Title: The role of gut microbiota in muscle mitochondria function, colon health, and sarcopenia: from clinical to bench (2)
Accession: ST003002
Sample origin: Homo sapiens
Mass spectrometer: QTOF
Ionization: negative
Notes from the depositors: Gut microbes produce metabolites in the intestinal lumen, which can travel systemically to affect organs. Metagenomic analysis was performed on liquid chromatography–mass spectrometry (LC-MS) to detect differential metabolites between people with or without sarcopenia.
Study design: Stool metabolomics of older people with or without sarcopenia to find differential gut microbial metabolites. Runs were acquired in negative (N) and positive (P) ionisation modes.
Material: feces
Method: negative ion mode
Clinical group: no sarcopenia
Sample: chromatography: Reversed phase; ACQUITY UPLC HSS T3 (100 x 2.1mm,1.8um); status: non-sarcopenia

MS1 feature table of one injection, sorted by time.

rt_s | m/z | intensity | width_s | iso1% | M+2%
11 | 269.955 | 2.7e2 | 5 | - | -
19 | 605.884 | 3.0e2 | 5 | - | -
25 | 362.851 | 2.5e2 | 3 | - | -
27 | 103.977 | 3.5e2 | 12 | - | -
32 | 628.870 | 3.0e2 | 7 | - | -
41 | 331.968 | 1.5e3 | 2 | 25 | -
41 | 291.988 | 1.3e3 | 3 | - | -
41 | 205.998 | 1.3e3 | 2 | - | -
41 | 146.966 | 1.2e3 | 3 | - | -
41 | 225.933 | 1.2e3 | 1 | - | -
41 | 165.913 | 1.0e3 | 2 | - | -
41 | 320.962 | 9.5e2 | 2 | - | -
41 | 501.026 | 5.3e2 | 2 | - | -
41 | 345.213 | 4.4e2 | 3 | - | -
41 | 130.943 | 9.3e2 | 3 | - | -
41 | 428.014 | 8.8e2 | 2 | - | -
41 | 567.050 | 7.9e2 | 2 | - | -
41 | 147.946 | 4.2e2 | 2 | - | -
41 | 430.012 | 3.2e2 | 2 | - | -
42 | 286.002 | 1.1e3 | 3 | - | -
42 | 207.968 | 8.2e2 | 2 | - | -
42 | 161.010 | 7.9e2 | 2 | - | -
42 | 159.015 | 6.1e2 | 2 | - | -
42 | 159.033 | 5.8e2 | 2 | - | -
42 | 368.005 | 5.1e2 | 2 | - | -
42 | 247.982 | 3.7e2 | 3 | - | -
42 | 173.013 | 3.7e2 | 2 | - | -
42 | 145.967 | 3.6e2 | 2 | - | -
42 | 258.983 | 3.3e2 | 2 | - | -
42 | 538.990 | 1.9e3 | 2 | 31 | -
42 | 441.014 | 1.7e3 | 3 | 37 | 41
42 | 287.110 | 1.7e3 | 3 | 26 | -
42 | 143.991 | 1.5e3 | 3 | - | -
42 | 429.120 | 1.4e3 | 2 | 42 | 35
42 | 583.025 | 1.1e3 | 2 | - | -
42 | 254.997 | 8.7e2 | 3 | - | -
42 | 463.007 | 8.5e2 | 2 | - | -
42 | 301.977 | 8.4e2 | 3 | - | -
42 | 383.979 | 8.4e2 | 2 | - | -
42 | 478.981 | 7.1e2 | 2 | - | -
